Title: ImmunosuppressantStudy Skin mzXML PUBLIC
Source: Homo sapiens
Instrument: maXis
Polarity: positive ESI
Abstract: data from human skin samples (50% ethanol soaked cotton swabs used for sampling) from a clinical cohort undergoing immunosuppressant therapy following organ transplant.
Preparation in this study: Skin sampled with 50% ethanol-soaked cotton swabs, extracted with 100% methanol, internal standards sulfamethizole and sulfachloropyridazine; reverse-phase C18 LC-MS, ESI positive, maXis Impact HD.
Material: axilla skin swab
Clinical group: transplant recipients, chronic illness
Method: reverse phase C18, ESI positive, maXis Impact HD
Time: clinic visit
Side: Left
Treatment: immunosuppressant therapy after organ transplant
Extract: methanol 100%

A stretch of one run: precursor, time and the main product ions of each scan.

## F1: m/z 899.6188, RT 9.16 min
| m/z | rel. int. |
|---|---|
| 899.6163 | 22 |
| 821.5165 | 19 |
| 767.4999 | 21 |
| 766.4976 | 16 |
| 765.4849 | 28 |
| 641.8662 | 17 |
| 533.3267 | 16 |
| 457.2675 | 39 |
| 417.2472 | 22 |
| 399.2452 | 18 |
| 319.2016 | 16 |
| 261.1703 | 64 |
| 258.1687 | 21 |
| 233.1773 | 24 |
| 203.1263 | 100 |
| 200.1237 | 16 |
| 117.0908 | 41 |
| 87.0430 | 93 |

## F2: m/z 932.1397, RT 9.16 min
| m/z | rel. int. |
|---|---|
| 932.1442 | 100 |
| 930.6202 | 15 |
| 912.6031 | 7 |
| 901.5829 | 10 |
| 738.5027 | 11 |
| 737.5060 | 11 |
| 679.4551 | 9 |
| 505.3376 | 9 |
| 389.2508 | 9 |
| 387.2381 | 8 |
| 234.1769 | 8 |
| 233.1725 | 8 |
| 184.9751 | 8 |
| 175.1332 | 14 |
| 157.1046 | 11 |
| 117.0934 | 18 |
| 115.0769 | 17 |
| 99.0833 | 10 |

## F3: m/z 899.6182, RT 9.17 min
| m/z | rel. int. |
|---|---|
| 899.6099 | 34 |
| 881.5717 | 18 |
| 765.5037 | 22 |
| 649.4136 | 22 |
| 591.3665 | 22 |
| 586.4360 | 22 |
| 533.3192 | 19 |
| 417.2501 | 24 |
| 319.2142 | 41 |
| 282.7321 | 18 |
| 261.1689 | 62 |
| 255.1600 | 18 |
| 203.1288 | 78 |
| 200.1218 | 28 |
| 175.1325 | 28 |
| 166.1293 | 18 |
| 117.0899 | 42 |
| 87.0437 | 100 |

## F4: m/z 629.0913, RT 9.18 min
| m/z | rel. int. |
|---|---|
| 629.0909 | 100 |
| 627.5529 | 9 |
| 621.4135 | 6 |
| 545.3603 | 10 |
| 505.3745 | 8 |
| 505.3291 | 12 |
| 467.3032 | 8 |
| 448.2911 | 6 |
| 447.2983 | 11 |
| 438.2802 | 7 |
| 437.7914 | 6 |
| 409.2508 | 7 |
| 389.2527 | 10 |
| 371.2377 | 9 |
| 331.2065 | 10 |
| 313.1994 | 7 |
| 233.1745 | 8 |
| 186.1172 | 6 |

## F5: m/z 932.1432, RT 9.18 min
| m/z | rel. int. |
|---|---|
| 932.1420 | 100 |
| 902.1172 | 9 |
| 860.9324 | 7 |
| 853.5787 | 9 |
| 796.5504 | 11 |
| 737.4992 | 12 |
| 679.4530 | 18 |
| 621.4106 | 13 |
| 564.3781 | 7 |
| 505.3407 | 9 |
| 389.2412 | 7 |
| 365.2060 | 7 |
| 349.2518 | 7 |
| 313.1992 | 6 |
| 291.2120 | 10 |
| 255.1577 | 7 |
| 233.1746 | 21 |
| 117.0920 | 13 |

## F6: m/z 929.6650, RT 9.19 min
| m/z | rel. int. |
|---|---|
| 929.6567 | 41 |
| 738.4995 | 31 |
| 737.4911 | 48 |
| 680.4585 | 36 |
| 621.4187 | 34 |
| 563.3834 | 28 |
| 505.3354 | 43 |
| 503.3188 | 38 |
| 447.2906 | 44 |
| 389.2484 | 32 |
| 255.1566 | 36 |
| 233.1765 | 66 |
| 175.1345 | 29 |
| 157.1238 | 39 |
| 118.0937 | 36 |
| 117.0901 | 100 |
| 115.0770 | 35 |
| 81.0339 | 28 |

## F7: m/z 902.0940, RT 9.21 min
| m/z | rel. int. |
|---|---|
| 902.0946 | 100 |
| 899.6041 | 8 |
| 899.1079 | 8 |
| 649.4127 | 5 |
| 647.4029 | 6 |
| 533.3306 | 6 |
| 475.2874 | 9 |
| 462.2835 | 4 |
| 359.2080 | 6 |
| 341.1955 | 7 |
| 316.2058 | 4 |
| 261.1705 | 6 |
| 255.1559 | 6 |
| 226.9489 | 5 |
| 203.1270 | 11 |
| 185.0781 | 4 |
| 99.0818 | 7 |
| 87.0443 | 25 |

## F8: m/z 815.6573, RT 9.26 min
| m/z | rel. int. |
|---|---|
| 815.6578 | 100 |

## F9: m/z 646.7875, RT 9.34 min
| m/z | rel. int. |
|---|---|
| 644.6038 | 37 |
| 621.6998 | 36 |
| 621.4138 | 54 |
| 563.3719 | 50 |
| 554.8789 | 36 |
| 506.3387 | 33 |
| 447.2965 | 38 |
| 429.2870 | 41 |
| 409.2664 | 41 |
| 389.2512 | 52 |
| 372.2459 | 36 |
| 321.1972 | 45 |
| 313.2039 | 72 |
| 291.2113 | 41 |
| 233.1777 | 93 |
| 175.1327 | 43 |
| 159.1380 | 33 |
| 117.0932 | 100 |

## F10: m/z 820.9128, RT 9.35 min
| m/z | rel. int. |
|---|---|
| 818.6663 | 41 |
| 818.5364 | 1 |
| 817.6636 | 100 |
| 816.6609 | 36 |
| 815.6500 | 1 |
| 583.3902 | 1 |
| 525.8593 | 2 |
| 505.3344 | 1 |
| 496.3214 | 1 |
| 447.2945 | 1 |
| 117.0904 | 1 |

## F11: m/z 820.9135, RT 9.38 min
| m/z | rel. int. |
|---|---|
| 818.6663 | 34 |
| 817.6631 | 100 |
| 817.3517 | 1 |
| 816.6588 | 42 |
| 679.4650 | 1 |
| 563.3762 | 1 |
| 467.3086 | 2 |
| 447.2877 | 1 |
| 233.1739 | 2 |
| 115.0761 | 1 |

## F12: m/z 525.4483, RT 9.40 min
| m/z | rel. int. |
|---|---|
| 525.4496 | 100 |
| 523.4308 | 19 |
| 522.5923 | 6 |
| 507.3429 | 2 |
| 368.9578 | 4 |
| 336.9906 | 3 |
| 332.9049 | 3 |
| 281.1104 | 3 |
| 245.8505 | 3 |
| 217.9539 | 3 |
| 213.9757 | 3 |
| 195.9733 | 4 |
| 191.0658 | 2 |
| 190.8965 | 2 |
| 184.8912 | 3 |
| 172.0331 | 2 |
| 147.0179 | 2 |
| 123.0795 | 3 |
